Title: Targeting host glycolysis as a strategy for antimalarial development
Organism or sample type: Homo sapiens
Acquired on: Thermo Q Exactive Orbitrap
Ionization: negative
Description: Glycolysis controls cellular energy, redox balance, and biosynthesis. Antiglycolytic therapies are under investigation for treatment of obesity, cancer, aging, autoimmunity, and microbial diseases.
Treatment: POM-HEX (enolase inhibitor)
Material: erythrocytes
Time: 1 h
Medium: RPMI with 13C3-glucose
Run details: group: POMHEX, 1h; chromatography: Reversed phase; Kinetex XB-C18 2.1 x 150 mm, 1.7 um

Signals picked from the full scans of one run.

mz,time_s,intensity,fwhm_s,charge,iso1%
167.833,67,4.0e5,3,-,-
162.838,67,3.8e5,3,-,-
290.088,67,3.1e5,3,-,-
200.932,67,2.4e5,5,-,-
318.076,67,2.3e5,3,-,-
166.834,67,1.9e5,3,-,-
99.924,67,1.6e5,2,-,-
259.022,67,1.6e5,3,-,-
102.054,67,1.5e5,3,-,-
171.005,67,1.3e5,2,-,-
115.002,67,1.0e5,3,-,-
105.018,67,9.7e4,6,-,-
133.013,67,8.3e4,3,-,-
250.093,67,8.1e4,2,-,-
267.072,67,7.2e4,2,-,-
229.011,67,6.8e4,3,-,-
147.028,67,6.7e4,3,-,-
209.066,67,6.6e4,2,-,-
262.032,67,5.8e4,3,-,-
272.089,67,5.5e4,3,-,-
275.054,67,4.7e4,3,-,-
171.040,67,4.6e4,3,-,-
178.043,67,3.2e4,2,-,-
150.885,68,1.1e6,3,-,-
152.882,68,1.1e6,3,-,-
270.798,68,7.2e5,2,-,-
131.045,68,5.4e5,5,-,-
154.879,68,3.8e5,2,-,-
104.033,68,3.7e5,6,-,-
189.988,68,2.3e5,2,-,-
204.004,68,2.0e5,3,-,-
154.927,68,1.8e5,3,-,-
202.929,68,1.1e5,3,-,-
168.027,68,7.2e4,2,-,-
191.985,68,7.0e4,2,-,-
96.920,69,1.5e6,3,-,-
284.775,69,1.2e6,3,-,-
300.748,69,8.2e5,2,-,-
286.772,69,7.7e5,3,-,-
302.746,69,5.9e5,2,-,-
226.816,69,5.3e5,3,-,-
298.751,69,4.8e5,2,-,-
166.859,69,3.9e5,3,-,-
168.856,69,3.6e5,3,-,-
316.722,69,3.1e5,2,-,-
242.790,69,2.6e5,4,-,-
318.720,69,2.4e5,4,-,-
240.793,69,2.1e5,4,-,-
170.853,69,1.1e5,3,-,-
102.955,69,4.2e6,3,-,-
108.900,69,3.9e6,3,-,-
110.897,69,2.4e6,3,-,-
104.952,69,1.3e6,3,-,-
146.982,69,6.1e5,3,-,-
203.020,69,4.5e5,3,-,-
112.894,69,3.5e5,3,-,-
258.892,69,2.5e5,3,-,-
184.959,69,2.1e5,3,-,-
148.979,69,1.8e5,3,-,-
244.787,69,1.7e5,4,-,-
348.837,69,1.7e5,3,-,-
260.889,69,1.7e5,2,-,-
250.860,69,1.6e5,4,-,-
248.863,69,1.6e5,3,-,-
205.017,69,1.5e5,3,-,-
346.840,69,1.3e5,3,-,-
264.837,69,1.3e5,3,-,-
332.864,69,1.3e5,3,-,-
161.993,69,1.2e5,3,-,-
340.767,69,1.0e5,7,-,-
201.037,69,6.0e4,5,-,-
215.032,70,1.3e7,6,1,7
127.000,70,7.7e6,3,1,4
116.971,70,7.3e6,3,1,2
145.060,70,3.5e6,5,1,4
132.945,70,2.6e6,4,-,-
112.984,70,2.0e6,3,-,-
118.929,70,1.3e6,3,-,-
134.942,70,8.3e5,7,-,-
272.098,70,6.4e5,6,-,-
171.026,70,5.8e5,3,-,-
269.088,70,5.3e5,6,-,-
124.006,70,5.2e5,3,-,-
209.004,70,5.0e5,3,-,-
128.958,70,4.4e5,3,-,-
120.926,70,3.9e5,3,-,-
213.048,70,3.3e5,3,-,-
198.975,70,3.3e5,3,-,-
282.936,70,3.0e5,3,-,-
298.910,70,2.7e5,3,-,-
380.913,70,2.3e5,3,-,-
370.885,70,2.1e5,3,-,-
288.882,70,2.0e5,3,-,-
272.908,70,2.0e5,3,-,-
356.869,70,1.9e5,3,-,-
364.939,70,1.9e5,3,-,-
194.988,70,1.9e5,3,-,-
280.978,70,1.8e5,3,-,-
290.879,70,1.8e5,3,-,-
276.991,70,1.7e5,3,-,-
218.994,70,1.7e5,5,-,-
378.955,70,1.6e5,3,-,-
358.866,70,1.5e5,3,-,-
274.866,70,1.5e5,3,-,-
372.882,70,1.5e5,2,-,-
274.905,70,1.5e5,3,-,-
266.835,70,1.5e5,7,-,-
386.859,70,1.4e5,3,-,-
354.911,70,1.4e5,3,-,-
200.972,70,1.2e5,3,-,-
366.898,70,1.2e5,3,-,-
210.962,70,1.2e5,3,-,-
388.856,70,1.1e5,5,-,-
276.863,70,1.1e5,5,-,-
300.908,70,1.1e5,3,-,-
256.934,70,1.1e5,5,-,-
156.026,70,1.0e5,3,-,-
190.904,70,1.0e5,8,-,-
298.950,70,9.8e4,5,-,-
356.908,70,9.6e4,4,-,-
162.956,70,9.4e4,5,-,-
193.034,70,8.7e4,5,-,-
306.853,70,7.3e4,6,-,-
237.091,71,1.1e8,3,1,8
218.042,71,1.4e7,6,1,3
141.015,71,1.4e7,17,1,4
182.065,71,8.4e6,3,1,3
179.055,71,8.0e6,3,1,6
319.094,71,6.4e6,3,1,11
335.068,71,4.5e6,3,1,12
61.987,71,4.2e6,3,-,-
311.024,71,4.2e6,4,1,9
295.050,71,4.1e6,5,1,8
305.079,71,2.4e6,3,-,-
306.076,71,2.3e6,3,1,9
142.974,71,2.1e6,7,1,3
321.052,71,1.9e6,3,-,-
235.075,71,1.9e6,3,-,-
92.033,71,1.9e6,4,-,-
71.012,71,1.8e6,3,1,9
228.071,71,1.6e6,3,-,-
225.061,71,1.5e6,3,1,7
164.054,71,1.4e6,4,-,-
119.033,71,1.3e6,3,-,-
161.044,71,1.2e6,6,-,-
116.033,71,1.2e6,3,-,-
242.087,71,1.2e6,3,-,-
113.023,71,1.2e6,3,-,-
497.172,71,1.0e6,3,1,16
101.023,71,1.0e6,5,-,-
513.145,71,1.0e6,3,-,-
417.154,71,8.7e5,3,-,-
420.164,71,8.2e5,3,-,-
87.007,71,7.9e5,3,-,-
74.022,71,7.7e5,3,-,-
417.071,71,7.6e5,3,-,-
223.019,71,7.0e5,3,-,-
102.026,71,6.8e5,5,-,-
143.034,71,6.7e5,3,-,-
238.089,71,6.5e5,3,-,-
122.974,71,6.1e5,3,-,-
216.027,71,5.5e5,3,-,-
401.097,71,5.5e5,2,-,-
393.027,71,5.3e5,3,-,-
213.016,71,4.7e5,3,-,-
320.997,71,4.1e5,3,-,-
180.049,71,4.0e5,3,-,-
177.039,71,3.9e5,3,-,-
403.055,71,3.8e5,3,-,-
475.190,71,3.8e5,3,-,-
328.058,71,3.6e5,3,-,-
122.044,71,3.5e5,3,-,-
387.082,71,3.4e5,2,-,-
79.955,71,3.2e5,3,-,-
344.032,71,3.1e5,3,-,-
224.978,71,3.0e5,3,-,-
130.049,71,3.0e5,3,-,-
491.004,71,3.0e5,3,-,-
118.049,71,2.9e5,4,-,-
74.023,71,2.9e5,5,-,-
362.129,71,2.9e5,3,-,-
306.981,71,2.9e5,4,-,-
296.952,71,2.8e5,4,-,-
499.074,71,2.8e5,4,-,-
131.033,71,2.7e5,4,-,-
90.017,71,2.6e5,3,-,-
291.007,71,2.6e5,3,-,-
312.926,71,2.6e5,3,-,-
409.001,71,2.4e5,3,-,-
377.053,71,2.3e5,3,-,-
571.104,71,2.2e5,3,-,-
149.044,71,2.1e5,4,-,-
394.929,71,2.0e5,3,-,-
340.064,71,2.0e5,2,-,-
403.000,71,1.9e5,4,-,-
475.030,71,1.9e5,3,-,-
322.955,71,1.9e5,3,-,-
476.988,71,1.8e5,2,-,-
181.070,71,1.8e5,4,-,-
85.028,71,1.7e5,3,-,-
129.018,71,1.6e5,5,-,-
337.054,71,1.6e5,4,-,-
136.050,71,1.6e5,3,-,-
134.044,71,1.6e5,4,-,-
151.051,71,1.6e5,3,-,-
388.984,71,1.5e5,3,-,-
315.018,71,1.5e5,3,-,-
359.119,71,1.4e5,3,-,-
404.958,71,1.4e5,3,-,-
115.030,71,1.2e5,3,-,-
410.903,71,1.2e5,3,-,-
314.924,71,1.2e5,3,-,-
134.035,71,1.2e5,3,-,-
396.887,71,1.1e5,3,-,-
240.080,71,1.1e5,5,-,-
87.035,71,1.1e5,4,-,-
230.923,71,1.0e5,3,-,-
99.007,71,9.9e4,5,-,-
328.900,71,8.9e4,6,-,-
325.125,71,8.6e4,3,-,-
186.037,71,7.7e4,3,-,-
468.861,71,6.7e4,5,-,-
89.023,71,9.3e6,5,1,6
156.990,71,5.6e6,17,1,5
88.039,71,9.3e5,3,-,-
238.993,71,5.7e5,3,-,-
130.061,71,4.5e5,3,-,-
131.081,71,4.4e5,17,-,-
336.971,71,3.3e5,3,-,-
515.048,71,2.9e5,3,-,-
433.045,71,2.5e5,3,-,-
212.064,71,2.1e5,2,-,-
418.974,71,1.7e5,3,-,-
254.968,71,1.6e5,5,-,-
434.947,71,1.3e5,3,-,-
152.045,71,1.3e5,13,-,-
240.952,71,1.0e5,3,-,-
352.945,71,1.0e5,3,-,-
420.932,71,9.7e4,4,-,-
63.961,72,4.3e6,2,-,-
94.979,72,4.2e6,2,-,-
114.054,72,9.9e5,3,-,-
173.103,72,4.7e5,9,-,-
346.055,72,2.3e5,3,-,-
210.060,72,4.5e4,6,-,-
116.070,73,2.7e6,3,-,-
138.055,73,6.7e5,3,-,-
256.059,73,4.2e5,3,-,-
368.982,73,3.4e5,12,-,-
370.979,73,2.9e5,12,-,-
384.956,73,2.3e5,9,-,-
174.029,73,2.0e5,2,-,-
444.912,73,1.8e5,11,-,-
353.008,73,1.5e5,13,-,-
454.238,73,1.5e5,3,-,-
502.871,73,1.1e5,12,-,-
446.909,73,8.6e4,8,-,-
460.886,73,8.3e4,9,-,-
458.889,73,7.4e4,6,-,-
516.847,73,7.2e4,6,-,-
200.032,73,6.1e4,3,-,-
486.897,73,5.3e4,9,-,-
430.935,73,5.1e4,9,-,-
578.800,73,4.3e4,6,-,-
130.086,73,1.1e7,3,1,7
60.016,73,4.5e6,15,-,-
94.923,73,3.4e6,5,-,-
180.065,73,1.3e6,3,-,-
188.045,73,7.9e5,3,-,-
374.245,73,6.7e5,4,1,27
148.042,73,6.3e5,3,-,-
410.221,73,6.1e5,4,1,22
313.161,73,5.9e5,3,-,-
212.090,73,5.8e5,3,-,-
310.151,73,5.8e5,3,-,-
198.074,73,5.3e5,3,-,-
612.343,73,4.9e5,3,-,-
420.250,73,4.5e5,3,1,23
204.019,73,3.2e5,3,-,-
132.011,73,3.0e5,3,-,-
190.042,73,2.5e5,3,-,-
228.064,73,2.3e5,3,-,-
134.046,73,2.0e5,3,-,-
277.051,73,1.8e5,5,-,-
214.048,73,1.8e5,3,-,-
285.083,73,1.8e5,3,-,-
386.954,73,1.7e5,11,-,-
442.915,73,1.6e5,9,-,-
182.833,73,1.4e5,12,-,-
184.831,73,1.4e5,13,-,-
428.938,73,1.4e5,12,-,-
426.941,73,1.3e5,12,-,-
119.945,73,1.3e5,9,-,-
355.005,73,1.2e5,12,-,-
182.044,73,1.2e5,3,-,-
282.777,73,1.1e5,8,-,-
206.016,73,1.1e5,3,-,-
518.844,73,8.8e4,11,-,-
304.743,73,8.8e4,6,-,-
260.761,73,7.6e4,6,-,-
168.988,73,7.4e4,7,-,-
256.767,73,6.9e4,8,-,-
144.044,73,6.9e4,6,-,-
504.868,73,6.8e4,9,-,-
334.694,73,6.7e4,4,-,-
174.930,73,5.9e4,6,-,-
208.061,73,5.5e4,3,-,-
326.790,73,5.5e4,5,-,-
189.040,73,5.4e4,6,-,-
322.796,73,5.1e4,4,-,-
448.614,73,4.5e4,4,-,-
250.822,73,4.1e4,3,-,-
412.964,73,3.9e4,9,-,-
61.016,74,1.1e6,19,-,-
239.077,74,1.1e6,8,-,-
434.266,74,3.0e5,5,1,23
299.098,74,2.1e5,5,-,-
207.105,74,1.9e5,7,-,-
136.039,74,1.4e5,12,-,-
145.097,74,1.2e5,18,-,-
240.076,74,7.5e4,5,-,-
222.120,74,7.2e4,4,-,-
334.822,74,6.7e4,4,-,-
324.793,74,6.5e4,8,-,-
266.963,74,6.1e4,4,-,-
192.901,74,4.9e4,10,-,-
209.080,74,4.2e4,6,-,-
221.121,75,1.7e6,7,1,10
353.049,75,2.0e5,5,-,-
314.726,75,1.2e5,5,-,-
224.818,75,1.1e5,9,-,-
332.697,75,7.6e4,7,-,-
320.717,75,7.5e4,6,-,-
373.024,75,7.5e4,12,-,-
374.681,75,6.1e4,8,-,-
134.060,75,4.8e4,4,-,-
506.195,75,4.3e4,3,-,-
524.543,75,3.3e4,3,-,-
115.919,75,1.3e6,5,-,-
275.054,75,4.5e5,5,-,-
130.943,75,3.2e5,5,-,-
164.070,75,1.8e5,8,-,-
170.901,75,1.7e5,10,-,-
161.099,75,1.4e5,5,-,-
116.919,75,1.3e5,7,-,-
258.764,75,1.1e5,8,-,-
269.013,75,9.9e4,14,-,-
228.813,75,9.1e4,9,-,-
156.924,75,9.0e4,10,-,-
241.012,75,8.0e4,5,-,-
100.932,75,8.0e4,5,-,-
170.854,75,7.9e4,7,-,-
376.678,75,6.3e4,8,-,-
210.842,75,6.3e4,9,-,-
268.800,75,6.2e4,8,-,-
186.828,75,5.6e4,6,-,-
392.652,75,5.2e4,4,-,-
450.611,75,4.4e4,6,-,-
390.655,75,4.3e4,5,-,-
304.790,75,3.4e4,3,-,-
130.888,76,3.1e5,7,-,-
128.891,76,2.8e5,7,1,13
163.839,76,1.8e5,7,-,-
165.836,76,1.5e5,7,-,-
132.885,76,1.1e5,7,-,-
132.922,76,8.9e4,7,-,-
164.961,76,8.6e4,8,-,-
188.009,76,7.9e4,17,-,-
226.996,76,7.3e4,7,-,-
211.929,76,5.2e4,11,-,-
208.844,76,4.1e4,7,-,-
228.860,76,3.9e4,7,-,-
176.980,77,6.1e5,9,1,11
152.935,77,3.9e5,7,1,10
154.927,77,2.4e5,11,-,-
158.938,77,2.2e5,6,-,-
162.964,77,1.9e5,9,-,-
172.993,77,1.1e5,9,-,-
156.930,77,8.2e4,7,-,-
113.925,77,6.0e4,5,-,-
172.898,77,5.9e4,9,-,-
162.841,77,5.5e4,5,-,-
155.064,77,4.9e4,7,-,-
140.917,77,4.4e4,6,-,-
284.986,77,4.2e4,13,-,-
134.969,77,4.0e4,15,-,-
62.020,77,4.0e4,18,-,-
244.968,77,3.9e4,7,-,-
430.982,77,3.9e4,11,-,-
250.842,77,3.8e4,7,-,-
260.981,77,3.8e4,8,-,-
266.804,77,3.5e4,7,-,-
159.938,77,3.4e4,4,-,-
258.984,77,8.1e4,9,-,-
138.920,77,6.1e4,6,-,-
212.020,77,5.5e4,7,-,-
120.055,77,2.7e4,12,-,-
136.890,78,3.7e5,5,-,-
135.893,78,1.3e5,5,-,-
110.924,78,7.5e4,6,-,-
